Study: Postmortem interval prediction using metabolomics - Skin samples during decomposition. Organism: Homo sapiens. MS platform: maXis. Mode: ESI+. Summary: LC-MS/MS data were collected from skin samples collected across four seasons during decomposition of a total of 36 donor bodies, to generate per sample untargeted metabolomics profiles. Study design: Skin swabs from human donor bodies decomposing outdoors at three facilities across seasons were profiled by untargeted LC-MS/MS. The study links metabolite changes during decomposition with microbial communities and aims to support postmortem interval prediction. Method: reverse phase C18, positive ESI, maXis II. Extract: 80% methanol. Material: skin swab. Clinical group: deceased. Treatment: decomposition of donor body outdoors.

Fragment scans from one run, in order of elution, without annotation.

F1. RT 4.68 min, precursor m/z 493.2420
107.082 (42)
132.998 (57)
173.086 (43)
179.102 (59)
185.066 (55)
227.120 (45)
249.109 (219)
251.130 (46)
261.106 (51)
284.151 (42)
305.133 (81)
306.135 (126)
319.140 (53)
328.145 (47)
351.174 (53)
405.161 (47)
429.098 (45)
490.280 (66)
491.247 (120)
491.283 (130)
491.325 (55)
493.237 (999)

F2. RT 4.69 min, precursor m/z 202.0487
105.034 (113)
110.068 (160)
137.091 (108)
141.055 (123)
167.050 (110)
167.088 (120)
183.174 (42)
202.051 (999)

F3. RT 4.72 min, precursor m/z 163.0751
105.034 (384)
163.075 (999)

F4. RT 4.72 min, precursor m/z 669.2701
177.090 (74)
227.141 (68)
239.095 (75)
287.154 (102)
323.194 (59)
325.193 (67)
337.096 (325)
338.113 (69)
353.039 (87)
353.093 (194)
353.198 (344)
354.194 (82)
430.199 (57)
489.130 (69)
489.216 (158)
549.221 (216)
550.223 (98)
609.248 (296)
610.175 (71)
651.323 (69)
667.248 (80)
669.273 (999)

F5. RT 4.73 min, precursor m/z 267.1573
95.043 (132)
99.030 (111)
105.080 (77)
117.072 (98)
123.994 (71)
139.065 (96)
147.073 (71)
149.136 (115)
185.123 (88)
215.023 (85)
220.180 (98)
248.161 (81)
249.152 (158)
251.163 (62)
251.215 (107)
255.795 (24)
265.130 (68)
265.159 (21)
267.155 (999)

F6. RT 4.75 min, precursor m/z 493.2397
157.113 (21)
165.098 (22)
173.111 (19)
179.103 (28)
181.056 (21)
196.134 (19)
209.122 (22)
235.055 (21)
245.068 (24)
247.144 (24)
249.104 (24)
249.115 (34)
263.120 (20)
267.065 (22)
283.083 (30)
305.138 (35)
358.207 (19)
371.156 (24)
475.350 (19)
491.224 (38)
491.283 (51)
493.242 (999)

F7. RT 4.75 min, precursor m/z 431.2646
103.041 (105)
123.081 (109)
123.120 (189)
133.102 (130)
135.081 (119)
181.051 (120)
189.117 (224)
205.120 (110)
213.113 (134)
227.130 (672)
228.134 (154)
243.165 (284)
245.137 (490)
247.141 (127)
261.084 (112)
289.167 (129)
398.236 (109)
411.128 (115)
413.247 (999)
414.265 (256)
416.267 (112)
429.203 (160)

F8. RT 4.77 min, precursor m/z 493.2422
99.036 (68)
125.097 (73)
143.108 (67)
155.111 (108)
189.108 (107)
213.108 (64)
217.145 (90)
225.185 (64)
233.089 (86)
250.116 (81)
261.109 (213)
269.138 (107)
279.151 (72)
296.094 (65)
316.201 (78)
319.192 (83)
337.105 (76)
369.208 (87)
441.262 (87)
491.196 (107)
491.267 (72)
493.243 (999)

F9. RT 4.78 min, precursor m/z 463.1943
118.088 (30)
125.085 (32)
157.083 (26)
233.075 (33)
234.065 (38)
239.200 (31)
251.125 (24)
257.165 (26)
261.111 (30)
271.093 (29)
275.149 (36)
291.107 (24)
307.061 (27)
307.201 (27)
336.170 (34)
345.152 (24)
347.107 (34)
349.209 (29)
381.164 (29)
461.241 (32)
461.280 (29)
463.194 (999)

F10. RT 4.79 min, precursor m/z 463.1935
96.075 (32)
115.068 (34)
149.093 (61)
165.078 (33)
167.104 (42)
233.074 (66)
241.155 (36)
255.061 (33)
261.117 (67)
262.127 (40)
267.162 (37)
297.141 (38)
347.073 (98)
347.110 (60)
348.100 (65)
349.123 (80)
425.261 (32)
427.305 (43)
461.210 (89)
461.253 (62)
461.297 (71)
463.195 (999)

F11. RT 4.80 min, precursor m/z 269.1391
100.998 (330)
104.857 (196)
109.065 (566)
109.098 (525)
111.047 (608)
115.079 (515)
141.091 (525)
155.100 (525)
159.113 (494)
161.136 (844)
163.071 (608)
167.119 (783)
211.046 (484)
211.119 (494)
216.019 (484)
222.133 (350)
225.164 (330)
250.163 (484)
251.206 (999)
253.112 (309)
267.163 (865)

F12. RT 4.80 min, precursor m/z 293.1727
91.055 (263)
95.050 (302)
105.032 (285)
106.033 (350)
135.060 (272)
156.081 (250)
159.129 (342)
160.993 (223)
163.882 (245)
171.120 (289)
177.076 (302)
229.119 (311)
229.140 (302)
235.189 (337)
249.092 (206)
251.143 (254)
274.050 (241)
275.115 (276)
277.189 (355)
291.153 (276)
291.196 (793)
293.171 (999)

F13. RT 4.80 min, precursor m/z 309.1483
95.048 (405)
107.078 (391)
107.093 (427)
123.083 (442)
127.110 (435)
135.043 (420)
137.082 (449)
162.049 (601)
162.065 (485)
165.084 (398)
179.090 (391)
205.199 (492)
235.076 (659)
262.167 (420)
267.085 (456)
267.161 (478)
273.187 (586)
275.200 (898)
291.202 (724)
293.211 (999)
307.156 (608)
307.193 (768)

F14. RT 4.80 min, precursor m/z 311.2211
124.086 (391)
138.101 (342)
139.105 (705)
153.089 (342)
165.133 (433)
167.139 (489)
175.061 (349)
180.109 (412)
189.118 (489)
209.156 (370)
217.114 (349)
245.188 (398)
257.170 (391)
277.212 (461)
291.192 (950)
292.167 (356)
293.168 (580)
293.191 (370)
293.214 (426)
295.227 (999)
309.142 (426)
309.185 (398)

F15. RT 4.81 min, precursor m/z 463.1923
163.061 (58)
165.100 (58)
180.172 (58)
223.093 (69)
227.129 (84)
233.076 (149)
235.078 (60)
243.068 (68)
255.159 (186)
261.090 (74)
261.111 (65)
293.160 (54)
347.117 (111)
396.194 (71)
425.247 (112)
426.255 (68)
443.260 (309)
444.166 (57)
453.260 (56)
461.189 (69)
461.229 (104)
463.190 (999)

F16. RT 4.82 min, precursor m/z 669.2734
137.128 (118)
163.079 (126)
173.103 (116)
181.147 (131)
191.104 (125)
227.125 (135)
335.149 (116)
337.106 (326)
338.111 (160)
351.143 (128)
351.196 (155)
353.092 (200)
355.221 (285)
355.246 (143)
357.204 (126)
381.191 (131)
549.228 (326)
609.183 (154)
609.257 (278)
667.304 (140)
667.362 (126)
669.276 (999)

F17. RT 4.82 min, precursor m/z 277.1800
95.084 (999)
121.108 (309)
127.111 (682)
138.101 (568)
165.077 (504)
169.121 (430)
171.111 (357)
172.969 (471)
179.144 (552)
201.167 (520)
205.092 (438)
232.107 (552)
235.164 (219)
259.133 (390)
261.148 (422)
261.219 (349)
263.031 (106)
275.101 (430)

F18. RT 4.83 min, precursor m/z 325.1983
105.033 (666)
109.090 (496)
119.086 (563)
121.053 (370)
143.104 (385)
153.095 (422)
165.080 (436)
179.006 (377)
189.115 (533)
207.070 (525)
251.210 (658)
273.180 (452)
284.265 (422)
287.133 (452)
287.241 (392)
291.188 (999)
306.210 (436)
307.196 (488)
307.237 (555)
309.213 (725)
314.070 (400)
318.167 (525)

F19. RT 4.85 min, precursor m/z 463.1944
189.086 (130)
206.964 (97)
207.004 (104)
215.032 (118)
243.073 (94)
244.088 (99)
263.112 (102)
264.078 (93)
266.023 (94)
283.189 (101)
296.110 (102)
314.069 (105)
326.203 (93)
341.157 (253)
342.167 (94)
359.222 (88)
383.156 (99)
405.042 (90)
427.229 (143)
443.347 (93)
461.253 (223)
463.193 (999)

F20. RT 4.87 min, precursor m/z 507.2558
106.078 (128)
147.088 (175)
163.086 (159)
167.073 (159)
198.156 (119)
211.070 (152)
221.119 (140)
231.130 (124)
233.081 (210)
261.065 (196)
261.114 (999)
262.108 (439)
268.163 (122)
269.142 (167)
271.109 (136)
285.156 (163)
337.122 (119)
359.210 (138)
413.253 (136)
505.232 (348)
505.287 (245)
505.339 (117)

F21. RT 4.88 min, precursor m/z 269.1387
98.010 (44)
99.070 (49)
105.033 (62)
125.097 (75)
153.096 (47)
161.118 (33)
164.085 (38)
169.127 (51)
177.104 (45)
187.111 (60)
189.162 (64)
197.131 (44)
209.153 (51)
215.170 (43)
229.207 (43)
249.021 (62)
251.176 (47)
251.201 (37)
252.170 (42)
267.135 (45)
267.159 (72)
269.138 (999)

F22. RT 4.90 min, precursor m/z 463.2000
143.132 (348)
189.116 (355)
194.032 (420)
215.147 (348)
228.137 (536)
233.079 (500)
244.080 (398)
259.067 (362)
261.111 (738)
261.969 (507)
263.170 (420)
277.142 (384)
283.034 (413)
337.002 (369)
342.165 (384)
381.250 (442)
403.170 (384)
460.183 (384)
460.254 (376)
460.336 (601)
461.254 (999)
461.340 (558)

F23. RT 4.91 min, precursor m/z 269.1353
95.076 (82)
107.087 (73)
109.069 (70)
127.101 (162)
149.098 (64)
149.137 (52)
164.069 (71)
181.050 (70)
205.146 (76)
207.175 (49)
210.050 (61)
211.206 (54)
233.147 (104)
233.193 (141)
235.169 (110)
241.022 (91)
251.179 (80)
251.206 (172)
253.153 (116)
255.105 (48)
267.144 (106)
269.134 (999)

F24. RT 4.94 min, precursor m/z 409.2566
101.100 (124)
223.131 (194)
233.185 (99)
249.136 (99)
257.042 (133)
265.156 (119)
269.118 (89)
279.154 (98)
279.186 (92)
285.171 (106)
301.267 (98)
307.250 (92)
321.239 (140)
349.183 (96)
367.172 (129)
375.255 (103)
388.139 (101)
389.279 (101)
393.198 (101)
393.255 (204)
407.199 (145)
409.258 (999)

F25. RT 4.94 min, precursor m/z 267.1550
93.069 (139)
105.014 (142)
106.046 (148)
124.124 (118)
129.052 (168)
154.080 (124)
163.058 (142)
163.074 (201)
164.076 (458)
167.109 (109)
174.977 (186)
205.159 (151)
205.198 (163)
215.014 (234)
225.113 (142)
234.101 (115)
235.131 (103)
249.084 (136)
251.198 (269)
265.156 (148)
265.254 (136)
267.152 (999)

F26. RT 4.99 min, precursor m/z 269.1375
93.073 (643)
95.052 (342)
95.092 (479)
111.002 (349)
165.097 (315)
165.122 (370)
171.042 (541)
171.066 (999)
177.152 (342)
191.143 (616)
210.101 (335)
223.174 (438)
228.943 (322)
235.179 (192)
239.047 (308)
250.165 (198)
251.124 (287)
251.196 (424)
252.172 (329)
253.201 (308)
253.790 (75)
267.164 (377)

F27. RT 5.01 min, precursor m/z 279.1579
91.055 (153)
95.050 (164)
109.100 (113)
123.106 (144)
141.121 (118)
149.022 (127)
163.089 (133)
164.124 (138)
174.096 (127)
190.151 (118)
195.137 (109)
219.211 (124)
233.138 (107)
233.208 (133)
235.157 (109)
243.227 (142)
245.108 (149)
245.231 (229)
251.212 (160)
261.206 (322)
263.249 (180)
279.159 (999)

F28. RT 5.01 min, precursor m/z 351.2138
99.079 (58)
109.103 (61)
111.083 (112)
127.075 (90)
133.100 (102)
163.072 (64)
173.136 (86)
174.136 (57)
216.145 (77)
221.077 (60)
233.153 (88)
235.084 (80)
235.164 (77)
259.215 (75)
277.052 (69)
316.211 (66)
317.185 (57)
333.217 (79)
334.151 (75)
348.222 (74)
349.194 (335)
351.211 (999)

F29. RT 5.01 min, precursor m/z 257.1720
97.061 (136)
103.072 (155)
117.091 (150)
123.027 (130)
123.070 (183)
124.079 (122)
125.076 (122)
137.846 (125)
149.081 (142)
163.078 (999)
177.110 (158)
181.125 (214)
183.133 (108)
196.133 (155)
205.161 (122)
223.151 (117)
223.180 (183)
239.133 (205)
239.162 (108)
240.104 (139)
241.047 (189)
241.183 (247)

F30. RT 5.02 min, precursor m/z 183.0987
105.039 (142)
113.092 (115)
113.983 (130)
155.057 (195)
159.941 (94)
166.098 (62)
169.087 (43)
183.099 (999)

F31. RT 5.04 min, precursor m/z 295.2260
121.107 (575)
139.081 (500)
151.119 (431)
161.092 (401)
165.093 (401)
175.142 (500)
179.109 (741)
185.090 (439)
189.116 (500)
215.064 (393)
223.103 (628)
233.223 (673)
243.209 (409)
259.197 (969)
261.108 (431)
261.221 (590)
277.190 (757)
277.200 (999)
278.213 (431)
279.074 (416)
279.229 (772)
293.201 (696)

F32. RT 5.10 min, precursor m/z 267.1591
137.085 (70)
145.101 (60)
168.064 (69)
173.001 (46)
187.135 (62)
199.001 (23)
205.159 (70)
215.016 (43)
215.034 (28)
231.128 (22)
235.162 (63)
249.146 (143)
249.189 (62)
251.207 (56)
267.155 (999)

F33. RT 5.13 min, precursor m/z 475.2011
149.052 (198)
149.132 (142)
163.073 (999)
175.058 (183)
193.085 (214)
213.046 (168)
217.092 (140)
254.174 (150)
259.072 (229)
262.090 (206)
265.119 (175)
267.170 (216)
298.224 (165)
333.084 (158)
369.211 (175)
372.183 (145)
415.191 (203)
421.238 (186)
441.300 (165)
473.122 (186)
473.248 (257)
475.199 (264)

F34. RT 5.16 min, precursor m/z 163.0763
105.031 (290)
107.091 (61)
163.073 (999)

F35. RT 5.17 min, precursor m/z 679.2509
163.067 (22)
163.126 (23)
197.082 (26)
259.163 (23)
303.128 (22)
337.028 (59)
337.104 (639)
337.233 (36)
338.103 (142)
341.192 (39)
363.153 (47)
363.194 (61)
365.089 (174)
365.136 (999)
366.136 (205)
367.114 (36)
367.179 (38)
368.179 (27)
369.198 (27)
423.142 (23)
677.257 (30)
677.362 (39)

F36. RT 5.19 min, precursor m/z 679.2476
249.101 (22)
255.125 (22)
335.228 (24)
337.103 (584)
337.224 (48)
338.025 (30)
338.091 (63)
338.116 (60)
338.246 (40)
339.114 (60)
363.220 (34)
365.132 (999)
365.199 (27)
366.140 (283)
367.141 (33)
367.207 (23)
425.241 (21)
437.147 (29)
437.207 (48)
438.198 (56)
441.162 (21)
677.374 (21)

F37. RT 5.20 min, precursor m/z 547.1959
107.089 (42)
171.117 (33)
189.114 (57)
199.082 (39)
203.128 (36)
233.077 (94)
261.109 (62)
262.098 (38)
286.175 (38)
287.166 (34)
305.179 (47)
335.192 (53)
335.230 (92)
337.037 (54)
337.106 (999)
337.164 (32)
338.111 (120)
349.710 (38)
409.222 (36)
512.342 (33)
545.346 (64)
545.383 (37)

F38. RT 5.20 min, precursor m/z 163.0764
105.021 (57)
106.042 (121)
163.078 (999)

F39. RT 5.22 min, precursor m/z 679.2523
93.074 (24)
211.094 (33)
243.099 (30)
245.136 (40)
263.083 (30)
297.239 (29)
337.051 (60)
337.106 (404)
337.182 (26)
337.236 (45)
338.113 (145)
365.022 (28)
365.139 (999)
366.131 (225)
367.145 (24)
415.237 (33)
493.242 (26)
635.320 (38)
641.300 (34)
645.456 (25)
677.335 (38)
677.401 (34)

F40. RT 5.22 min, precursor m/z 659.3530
121.096 (368)
163.072 (479)
189.106 (389)
191.132 (414)
227.132 (999)
345.153 (681)
347.162 (379)
353.196 (560)
365.136 (620)
369.191 (409)
397.214 (510)
398.216 (409)
415.215 (954)
429.266 (404)
453.255 (797)
471.256 (747)
567.326 (363)
623.331 (883)
641.351 (414)
641.429 (353)
657.274 (444)
657.393 (822)

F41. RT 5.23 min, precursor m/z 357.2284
91.037 (152)
99.063 (152)
105.033 (162)
113.098 (342)
121.031 (169)
125.088 (162)
137.128 (140)
150.106 (176)
163.075 (833)
165.121 (157)
179.067 (920)
189.117 (197)
202.156 (143)
227.115 (124)
245.173 (133)
250.130 (133)
337.181 (169)
337.230 (183)
355.195 (176)
355.250 (226)
355.283 (155)
357.232 (999)

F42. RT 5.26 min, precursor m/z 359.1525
105.033 (182)
106.031 (43)
118.079 (58)
121.023 (65)
149.085 (47)
163.024 (49)
163.075 (999)
164.050 (37)
164.080 (80)
174.951 (41)
179.074 (555)
180.071 (157)
181.077 (46)
181.117 (50)
199.101 (52)
265.107 (52)
283.996 (38)
309.177 (43)
323.206 (47)
339.231 (38)
341.237 (38)
357.204 (47)

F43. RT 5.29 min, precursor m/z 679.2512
231.053 (36)
249.153 (50)
261.181 (22)
321.213 (27)
335.201 (23)
337.032 (35)
337.105 (435)
337.231 (23)
338.077 (46)
338.106 (105)
365.137 (999)
365.186 (86)
365.222 (87)
366.093 (34)
366.141 (193)
367.108 (33)
368.142 (25)
381.134 (33)
397.197 (39)
493.188 (26)
677.360 (21)
677.415 (37)

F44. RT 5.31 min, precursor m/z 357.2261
109.099 (167)
121.013 (113)
121.026 (139)
121.100 (72)
125.093 (72)
128.117 (120)
149.057 (119)
163.076 (597)
167.047 (120)
175.084 (76)
177.088 (104)
179.068 (545)
233.077 (91)
265.172 (119)
319.170 (87)
321.244 (72)
323.190 (72)
355.149 (83)
355.184 (98)
355.258 (95)
355.291 (106)
357.229 (999)

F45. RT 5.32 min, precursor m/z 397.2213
97.052 (82)
109.104 (80)
151.072 (88)
163.104 (80)
164.103 (77)
167.072 (79)
173.085 (84)
185.084 (87)
207.083 (115)
255.218 (109)
261.115 (102)
269.100 (85)
283.151 (91)
295.203 (80)
297.228 (80)
304.230 (71)
377.202 (115)
380.210 (85)
395.162 (77)
395.202 (85)
395.224 (91)
397.219 (999)

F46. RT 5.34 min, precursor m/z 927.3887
184.125 (47)
193.109 (47)
196.070 (56)
206.110 (47)
249.138 (64)
249.943 (48)
305.185 (52)
323.203 (51)
507.207 (71)
561.280 (52)
567.248 (54)
609.273 (76)
627.275 (57)
687.273 (64)
704.315 (48)
807.360 (75)
867.371 (105)
868.375 (56)
922.998 (231)
924.004 (187)
924.506 (62)
927.384 (999)

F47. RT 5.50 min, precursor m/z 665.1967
91.059 (85)
155.106 (70)
218.114 (76)
241.145 (87)
252.971 (74)
337.105 (999)
338.101 (223)
349.169 (95)
349.206 (91)
349.233 (121)
351.120 (117)
351.210 (132)
351.261 (111)
365.173 (81)
367.185 (72)
369.180 (102)
389.239 (78)
452.065 (76)
662.323 (96)
663.265 (116)
663.348 (78)
663.407 (71)

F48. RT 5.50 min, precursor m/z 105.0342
105.035 (999)

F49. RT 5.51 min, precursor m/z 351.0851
149.056 (153)
161.125 (159)
171.112 (156)
173.102 (204)
177.172 (191)
183.125 (216)
187.157 (165)
195.105 (153)
207.145 (130)
219.076 (156)
231.154 (137)
233.193 (232)
234.981 (181)
235.087 (134)
261.223 (522)
315.219 (140)
317.187 (178)
338.210 (197)
347.043 (188)
349.151 (185)
349.203 (999)
351.085 (213)

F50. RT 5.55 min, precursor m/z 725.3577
111.116 (82)
149.066 (78)
161.065 (89)
192.107 (70)
193.086 (79)
218.094 (70)
227.098 (80)
230.043 (77)
337.107 (450)
337.160 (95)
337.227 (122)
365.165 (72)
387.191 (112)
408.235 (97)
409.196 (76)
409.259 (103)
411.237 (999)
412.234 (225)
413.203 (75)
415.243 (128)
429.288 (77)
723.495 (160)

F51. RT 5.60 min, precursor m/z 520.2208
105.030 (425)
109.092 (245)
149.037 (159)
149.062 (999)
184.057 (263)
184.075 (329)
193.056 (254)
193.089 (170)
215.037 (209)
245.229 (174)
249.177 (197)
275.138 (293)
279.142 (206)
291.128 (248)
293.097 (455)
293.214 (272)
294.213 (159)
307.255 (161)
329.181 (159)
337.126 (317)
517.322 (332)
518.288 (323)

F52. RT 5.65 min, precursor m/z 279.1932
93.068 (592)
96.084 (765)
111.074 (604)
111.120 (678)
123.084 (568)
151.102 (642)
165.098 (456)
167.108 (691)
177.170 (531)
179.086 (740)
187.061 (456)
205.096 (456)
209.166 (642)
233.215 (642)
233.239 (543)
234.187 (407)
234.237 (777)
235.195 (913)
245.247 (481)
261.212 (999)
263.200 (395)
277.222 (395)

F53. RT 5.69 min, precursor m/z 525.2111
99.049 (107)
109.048 (98)
143.091 (107)
157.086 (91)
157.127 (281)
159.112 (98)
161.001 (126)
173.082 (107)
173.131 (122)
213.135 (174)
219.217 (104)
237.108 (94)
261.118 (127)
305.086 (179)
334.245 (98)
337.103 (232)
353.245 (103)
505.341 (114)
507.239 (126)
507.322 (149)
523.300 (142)
525.214 (999)

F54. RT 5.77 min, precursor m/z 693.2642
95.088 (66)
119.093 (66)
171.103 (82)
215.062 (77)
217.109 (64)
227.127 (90)
266.209 (89)
281.144 (74)
301.109 (63)
337.103 (72)
339.112 (64)
351.116 (696)
352.119 (145)
365.096 (212)
365.135 (999)
366.140 (307)
367.150 (63)
381.123 (69)
418.258 (65)
557.163 (71)
691.341 (76)
693.263 (72)

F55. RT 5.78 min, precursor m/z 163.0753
105.005 (90)
105.034 (257)
105.122 (45)
119.050 (23)
163.073 (999)

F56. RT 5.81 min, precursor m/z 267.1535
109.104 (730)
121.060 (443)
141.093 (495)
155.049 (460)
167.073 (417)
169.933 (156)
171.145 (530)
179.122 (877)
191.176 (96)
205.190 (417)
207.135 (261)
207.200 (234)
208.170 (556)
211.111 (469)
229.049 (417)
231.167 (434)
231.190 (399)
233.193 (625)
251.195 (999)
265.151 (434)

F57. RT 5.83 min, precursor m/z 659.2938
99.077 (17)
133.093 (25)
189.119 (22)
193.157 (16)
213.103 (30)
223.102 (16)
235.074 (17)
289.122 (19)
295.227 (25)
337.105 (159)
338.105 (45)
339.126 (25)
345.097 (41)
345.177 (999)
345.238 (16)
346.182 (146)
347.201 (41)
365.144 (22)
391.221 (18)
443.350 (22)
449.270 (15)
625.294 (16)

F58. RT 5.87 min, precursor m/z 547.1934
157.078 (26)
202.158 (26)
215.124 (27)
227.119 (42)
233.045 (37)
233.079 (105)
239.080 (26)
246.143 (29)
261.075 (28)
261.186 (30)
305.130 (28)
337.010 (28)
337.104 (999)
338.108 (213)
339.117 (54)
347.158 (31)
347.237 (34)
515.356 (29)
523.261 (26)
545.171 (38)
545.311 (29)
545.352 (74)

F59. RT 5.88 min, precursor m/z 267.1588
105.078 (71)
109.077 (84)
123.114 (66)
127.115 (113)
139.111 (105)
141.045 (63)
154.129 (87)
154.996 (87)
156.987 (45)
160.965 (115)
167.096 (39)
179.121 (71)
193.145 (103)
203.176 (71)
231.209 (118)
249.132 (71)
249.155 (61)
249.216 (84)
251.204 (181)
265.182 (63)
267.158 (999)

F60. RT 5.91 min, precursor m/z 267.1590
81.071 (71)
95.083 (60)
119.076 (53)
125.094 (59)
139.071 (72)
144.098 (53)
153.096 (111)
168.053 (70)
185.157 (66)
207.175 (38)
211.104 (76)
224.059 (51)
226.208 (21)
249.152 (45)
249.217 (51)
251.130 (54)
265.134 (43)
267.158 (999)

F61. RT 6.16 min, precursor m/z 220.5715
105.032 (194)
105.077 (35)
106.036 (119)
107.029 (56)
160.996 (21)
163.076 (999)
164.066 (60)
165.062 (37)
197.012 (90)
200.988 (23)
203.127 (78)
212.995 (88)
216.021 (70)
219.009 (39)

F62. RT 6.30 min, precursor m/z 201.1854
87.045 (353)
103.078 (999)

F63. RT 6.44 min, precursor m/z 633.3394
87.042 (99)
131.079 (93)
133.087 (166)
186.105 (108)
221.153 (90)
233.039 (112)
233.078 (329)
255.167 (97)
288.140 (88)
291.228 (170)
319.230 (163)
321.097 (89)
335.258 (116)
337.052 (146)
337.099 (999)
338.104 (387)
365.134 (133)
403.297 (93)
423.132 (95)
631.312 (94)
631.401 (196)
633.345 (123)
